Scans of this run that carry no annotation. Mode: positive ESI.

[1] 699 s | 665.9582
- Major, 25-100%: 117.0953	226.9547	380.2497	438.2900	447.2928	467.3148	496.3344	533.3466	554.3719	621.4145	663.4487	663.6970	663.9415	665.9579

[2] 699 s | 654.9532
- Major, 25-100%: 117.0968	175.1357	389.2516	395.2564	409.2719	438.2895	453.2948	482.3204	540.3566	563.3733	652.4390	652.6837	652.9363	653.1951

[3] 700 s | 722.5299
- Major, 25-100%: 117.0952	380.2496	389.2537	409.2701	438.2906	447.2939	467.3112	496.3325	505.3362	525.3525	554.3737	563.3777	621.4201	679.4612

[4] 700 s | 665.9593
- Major, 25-100%: 117.0950	175.1353	226.9543	409.2664	409.7679	438.2904	447.2940	467.3098	504.3306	525.3542	554.3682	663.4417	663.6852	665.9573

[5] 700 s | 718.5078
- Major, 25-100%: 117.0950	233.1783	380.2493	389.2531	409.2709	438.2911	447.2951	467.3123	496.3327	505.3365	525.3550	563.3773	621.4197	679.4625

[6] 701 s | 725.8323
- Major, 25-100%: 725.8326
- Minor, 0-25%: 117.0947	380.2484	389.2522	409.2682	438.2888	447.2936	467.3099	496.3307	505.3346	525.3510	563.3768	621.4166	679.4598

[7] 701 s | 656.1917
- Major, 25-100%: 656.1899
- Minor, 0-25%: 117.0951	380.2495	395.2510	409.2712	431.2837	467.3113	489.3276	496.3289	518.3389	540.3615	554.3741	563.3670	635.4238

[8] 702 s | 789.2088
- Major, 25-100%: 789.2056
- Minor, 0-25%: 117.0938	409.2674	438.2894	446.2875	447.2929	467.3098	475.3042	504.3285	533.3500	562.3694	725.8328	737.5008	740.5081

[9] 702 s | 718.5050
- Major, 25-100%: 117.0948	175.1365	389.2530	409.2679	438.2899	447.2950	467.3101	496.3315	505.3365	525.3525	554.3715	563.3769	621.4187	679.4608

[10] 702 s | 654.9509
- Major, 25-100%: 175.1362	409.2684	431.2806	438.2924	447.2879	467.3076	496.3273	511.3360	525.3481	554.3743	554.8745	621.4171	652.6932	652.9283

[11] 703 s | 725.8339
- Major, 25-100%: 725.8337
- Minor, 0-25%: 117.0950	380.2479	389.2529	409.2695	438.2903	447.2948	467.3105	496.3317	505.3354	525.3531	563.3779	621.4188	679.4608

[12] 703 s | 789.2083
- Major, 25-100%: 789.2070
- Minor, 0-25%: 175.1367	380.2481	388.2439	389.2522	438.2912	446.2875	447.2930	475.3076	496.3329	504.8333	533.3500	562.3715	679.4583

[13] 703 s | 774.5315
- Major, 25-100%: 774.5321
- Minor, 0-25%: 117.0952	395.2547	409.2673	424.2762	438.2888	453.2966	467.3122	482.3166	511.3377	725.4998	725.8344	726.1691	767.5159

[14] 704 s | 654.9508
- Major, 25-100%: 117.0952	175.1364	380.2447	389.2487	409.2704	438.2888	447.2836	467.3094	489.3290	496.3342	525.3502	554.3723	621.4093	652.4418

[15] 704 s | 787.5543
- Major, 25-100%: 117.0949	175.1364	417.2657	446.2848	447.2939	475.3103	496.3314	504.3271	505.3340	533.3529	563.3755	679.4575	737.5053	740.5138

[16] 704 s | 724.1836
- Major, 25-100%: 117.0952	380.2492	389.2534	409.2701	438.2910	447.2957	467.3113	496.3322	505.3364	525.3529	554.3752	563.3781	621.4209	679.4623

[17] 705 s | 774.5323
- Major, 25-100%: 774.5341
- Minor, 0-25%: 117.0951	389.2523	395.2533	424.2762	438.2933	453.2953	467.3086	482.3164	511.3419	540.3568	725.5013	725.8327	726.1718

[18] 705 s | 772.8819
- Major, 25-100%: 117.0948	175.1366	409.2687	424.2744	438.2902	453.2957	467.3119	482.3177	505.3369	511.3391	725.5008	725.8331	726.1688	737.5052

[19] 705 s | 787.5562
- Major, 25-100%: 117.0960	157.1255	175.1366	389.2546	438.2896	447.2939	467.3126	475.3088	496.3314	504.3304	505.3392	533.3489	679.4628	740.5164

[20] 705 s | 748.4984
- Major, 25-100%: 725.5001	725.8351	726.1699	726.5043	744.8469	745.1818	745.5151	745.8506
- Minor, 0-25%: 726.8375	727.1719	746.1871	746.5229

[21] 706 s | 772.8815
- Major, 25-100%: 117.0953	175.1364	409.2715	438.2926	447.2939	453.2984	467.3121	482.3150	511.3386	540.3588	725.5026	725.8357	726.1689	737.5026

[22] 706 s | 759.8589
- Major, 25-100%: 759.8576
- Minor, 0-25%: 409.2702	431.2827	438.2913	447.2957	460.3056	467.3092	489.3287	496.3315	518.3480	740.1765	740.5118	740.8422	741.1782

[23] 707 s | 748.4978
- Major, 25-100%: 725.5013	725.8349	726.1696	726.5045	744.8478	745.1819	745.5162	745.8512
- Minor, 0-25%: 726.8387	727.1771	746.1852	746.5152

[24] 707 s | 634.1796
- Major, 25-100%: 226.9550	634.1787
- Minor, 0-25%: 158.9678	403.2573	409.2627	438.2920	489.3199	518.3490	533.3483	554.3738	630.6818	630.9341	631.4030	632.4043

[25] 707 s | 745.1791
- Major, 25-100%: 725.5007	725.8351	726.1693	745.1815
- Minor, 0-25%: 409.2715	438.2892	447.2946	467.3129	496.3316	726.5041	726.8394	741.1800	741.5156	741.8483

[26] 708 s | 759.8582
- Major, 25-100%: 759.8589
- Minor, 0-25%: 117.0954	402.2629	431.2828	433.2800	438.2882	447.2935	460.3035	467.3134	518.3483	547.3635	740.1749	740.5114	740.8453

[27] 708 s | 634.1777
- Major, 25-100%: 634.1788
- Minor, 0-25%: 117.0944	158.9671	175.1364	226.9557	380.2475	409.2699	433.2796	496.3361	525.3519	577.8769	630.6669	631.4001	632.4113

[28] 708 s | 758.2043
- Major, 25-100%: 117.0946	431.2837	447.2957	460.3045	467.3113	489.3245	505.3349	679.4630	737.4999	740.1784	740.5083	754.8539	755.1885	755.5222

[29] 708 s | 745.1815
- Major, 25-100%: 725.4998	725.8340	726.1701	745.1821
- Minor, 0-25%: 389.2520	409.2684	438.2883	447.2935	467.3113	496.3335	679.4631	726.5024	737.5043	741.5128

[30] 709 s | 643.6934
- Major, 25-100%: 117.0945	389.2567	438.2921	447.2948	467.3080	467.8141	496.8407	525.3525	525.8519	547.3699	640.4105	640.9099	641.4219	641.6845

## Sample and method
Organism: Mus musculus
Mass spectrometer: impact
Sample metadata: extract: 50% methanol; treatment: Trypanosoma cruzi infection (CL+Luc); infection phase: post; time: day 14 post-infection; material: feces; method: LC-MS C18 positive ESI, maXis Impact; health: Chagas disease (infected); latitude and longitude as deposited: 32.84 N, 117.26 W
